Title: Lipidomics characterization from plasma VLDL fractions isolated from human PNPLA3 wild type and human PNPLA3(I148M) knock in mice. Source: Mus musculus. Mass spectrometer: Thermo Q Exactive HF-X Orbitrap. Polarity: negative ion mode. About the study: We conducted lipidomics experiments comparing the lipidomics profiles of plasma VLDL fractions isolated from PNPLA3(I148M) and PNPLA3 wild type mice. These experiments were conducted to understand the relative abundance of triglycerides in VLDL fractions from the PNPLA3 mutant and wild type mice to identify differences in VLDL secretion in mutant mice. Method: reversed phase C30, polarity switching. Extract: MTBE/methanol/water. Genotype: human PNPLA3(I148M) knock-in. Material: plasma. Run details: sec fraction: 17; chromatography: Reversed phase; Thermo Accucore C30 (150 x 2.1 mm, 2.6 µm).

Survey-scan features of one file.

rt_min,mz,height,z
15.21,357.1531,6.9e4,-
15.22,280.0900,7.5e4,-
15.23,239.9029,7.2e4,-
15.25,249.2142,1.0e5,-
15.25,278.1111,6.9e4,-
15.25,455.1518,6.2e4,-
15.27,582.9082,6.5e4,-
15.27,469.4264,6.0e4,-
15.28,300.0816,6.9e4,-
15.30,262.9896,8.5e4,-
15.30,640.8101,8.4e4,-
15.30,440.4197,5.0e4,-
15.31,231.1103,6.4e4,-
15.31,472.9361,6.3e4,-
15.32,482.9578,1.0e5,-
15.32,301.5265,5.8e4,-
15.34,231.0486,7.7e4,-
15.35,224.9606,1.4e5,-
15.35,249.9637,1.2e5,-
15.35,642.8073,6.8e4,-
15.35,203.0600,5.9e4,-
15.37,304.9145,1.2e5,-
15.37,227.0281,5.9e4,-
15.38,290.1196,7.1e4,-
15.38,484.9548,6.3e4,-
15.38,225.8970,6.1e4,-
15.38,218.0781,6.0e4,-
15.38,457.1667,5.8e4,-
15.40,249.9638,1.5e5,-
15.41,232.9320,7.9e4,-
15.41,315.0820,7.2e4,-
15.41,317.9654,5.5e4,-
15.41,439.8895,4.9e4,-
15.43,658.8193,5.9e4,-
15.44,224.9631,1.0e5,-
15.44,325.1846,7.4e4,-
15.44,770.9615,5.6e4,-
15.44,399.9603,5.3e4,-
15.46,238.0079,9.4e4,-
15.46,357.1154,8.9e4,-
15.47,212.9649,8.6e4,-
15.47,346.9974,8.2e4,-
15.47,358.0871,6.6e4,-
15.49,709.6477,8.4e4,-
15.49,209.1543,7.8e4,-
15.50,250.1604,1.1e5,-
15.50,248.8267,9.7e4,-
15.50,372.1273,7.8e4,-
15.50,247.7946,7.8e4,-
15.50,292.0901,6.5e4,-
15.55,301.1153,6.7e4,-
15.55,230.0414,6.7e4,-
15.55,413.0907,6.3e4,-
15.55,396.8912,6.0e4,-
15.55,472.9355,5.4e4,-
15.56,376.0681,6.8e4,-
15.56,386.1302,6.6e4,-
15.56,454.4358,6.5e4,-
15.58,231.1102,9.2e4,-
15.58,315.0822,5.6e4,-
15.58,342.0535,4.9e4,-
15.59,208.0726,9.1e4,-
15.59,758.9424,4.8e4,-
15.62,509.4939,7.5e4,-
15.64,762.6027,8.0e4,-
15.64,231.0484,6.8e4,-
15.64,1029.8738,5.6e4,-
15.64,329.1587,5.6e4,-
15.66,245.9891,8.5e4,-
15.66,458.8944,7.0e4,-
15.68,249.9639,1.5e5,-
15.68,652.8292,8.6e4,-
15.68,218.0782,8.4e4,-
15.68,230.0978,7.6e4,-
15.69,288.9365,8.8e4,-
15.69,719.5870,6.7e4,-
15.69,203.0601,6.3e4,-
15.71,582.8820,8.2e4,-
15.71,415.9251,5.5e4,-
15.72,610.8430,7.4e4,-
15.72,642.8074,6.7e4,-
15.75,224.9606,1.4e5,-
15.75,264.9344,5.2e4,-
15.77,484.9553,8.6e4,-
15.77,421.9429,6.1e4,-
15.78,685.5900,1.5e5,-
15.80,758.9422,6.7e4,-
15.81,362.9418,1.2e5,-
15.81,346.9976,8.5e4,-
15.81,466.9449,5.8e4,-
15.83,248.9497,1.9e5,-
15.83,483.4428,1.4e5,-
15.83,753.5763,8.7e4,-
15.83,357.1161,8.5e4,-
15.83,216.1179,8.1e4,-
15.83,300.0816,7.7e4,-
15.84,249.9639,1.6e5,-
15.84,287.0696,1.0e5,-
15.84,262.9896,9.0e4,-
15.84,227.0282,7.0e4,-
15.86,455.1518,1.0e5,-
15.87,832.6086,1.3e5,-
15.87,833.6118,1.1e5,-
15.87,248.8297,9.5e4,-
15.87,855.6607,8.1e4,-
15.87,301.1153,8.1e4,-
15.87,471.9434,7.0e4,-
15.87,472.9366,6.7e4,-
15.89,236.9301,2.0e5,-
15.89,299.9192,2.0e5,-
15.89,225.8971,1.9e5,-
15.89,250.9808,1.7e5,-
15.89,232.9316,1.6e5,-
15.89,285.9092,1.5e5,-
15.89,259.9361,1.2e5,-
15.89,312.9113,1.1e5,-
15.89,239.9029,8.9e4,-
15.89,586.8379,8.5e4,-
15.89,209.9265,8.1e4,-
15.89,588.8366,6.8e4,-
15.89,301.5266,6.3e4,-
15.89,522.9104,5.0e4,-
15.90,249.0234,1.4e5,-
15.90,224.9586,1.3e5,-
15.90,350.8680,1.1e5,-
15.90,756.9455,9.8e4,-
15.90,396.8912,7.7e4,-
15.90,355.0872,7.5e4,-
15.90,610.8430,7.5e4,-
15.91,658.8203,9.5e4,-
15.91,536.8643,8.3e4,-
15.91,236.1058,7.4e4,-
15.91,235.9192,7.0e4,-
15.91,455.4114,7.0e4,-
15.91,342.0536,7.0e4,-
15.91,744.5459,5.8e4,-
15.91,241.0947,5.5e4,-
15.93,249.9639,2.1e5,-
15.93,550.8805,1.0e5,-
15.93,427.9716,7.9e4,-
15.93,315.0820,6.9e4,-
15.93,209.1544,6.5e4,-
15.93,415.9255,6.3e4,-
15.94,446.9064,1.5e5,-
15.94,243.0605,9.5e4,-
15.94,770.9613,7.7e4,-
15.94,456.8981,5.6e4,-
15.96,550.9455,8.5e4,-
15.96,358.0867,8.1e4,-
15.96,414.1249,7.7e4,-
15.96,484.4459,7.6e4,-
15.97,454.4359,6.1e4,-
15.99,499.4361,1.0e5,-
15.99,624.8597,7.6e4,-
15.99,542.8540,6.2e4,-
15.99,313.0469,6.0e4,-
16.00,290.1196,9.5e4,-
16.00,317.0968,9.1e4,-
16.00,554.8739,8.9e4,-
16.02,262.9896,7.7e4,-
16.02,325.9560,6.5e4,-
16.02,266.9101,5.6e4,-
16.03,540.8580,1.0e5,-
16.03,280.0900,1.0e5,-
16.03,339.9047,9.5e4,-
16.03,583.5308,5.2e4,-
16.05,224.9617,1.3e5,-
16.06,652.8289,1.0e5,-
16.06,248.8270,8.4e4,-
16.08,719.5880,6.8e4,-
16.09,624.8597,9.7e4,-
16.09,350.8677,8.8e4,-
16.09,471.9432,7.5e4,-
16.11,372.1274,8.6e4,-
16.11,701.5852,7.9e4,-
16.11,209.1545,7.0e4,-
16.11,540.9238,6.4e4,-
16.14,329.1584,8.5e4,-
16.14,306.9195,7.5e4,-
16.15,609.5583,1.4e5,-
16.15,677.5463,1.0e5,-
16.15,249.1191,9.1e4,-
16.15,582.9089,8.1e4,-
16.15,413.0905,8.1e4,-
16.15,920.9531,6.9e4,-
16.15,346.9977,6.2e4,-
16.16,362.9415,1.1e5,-
16.16,224.9622,1.0e5,-
16.18,248.8304,8.5e4,-
16.18,610.8428,7.5e4,-
16.18,288.9366,7.2e4,-
16.18,225.8970,5.1e4,-
16.19,590.8982,6.4e4,-
16.21,290.1195,9.1e4,-
16.21,250.9641,6.1e4,-
16.21,292.0902,4.9e4,-
16.24,357.1532,8.8e4,-
16.24,231.1102,8.6e4,-
16.24,216.1178,8.1e4,-
16.24,500.9071,5.7e4,-
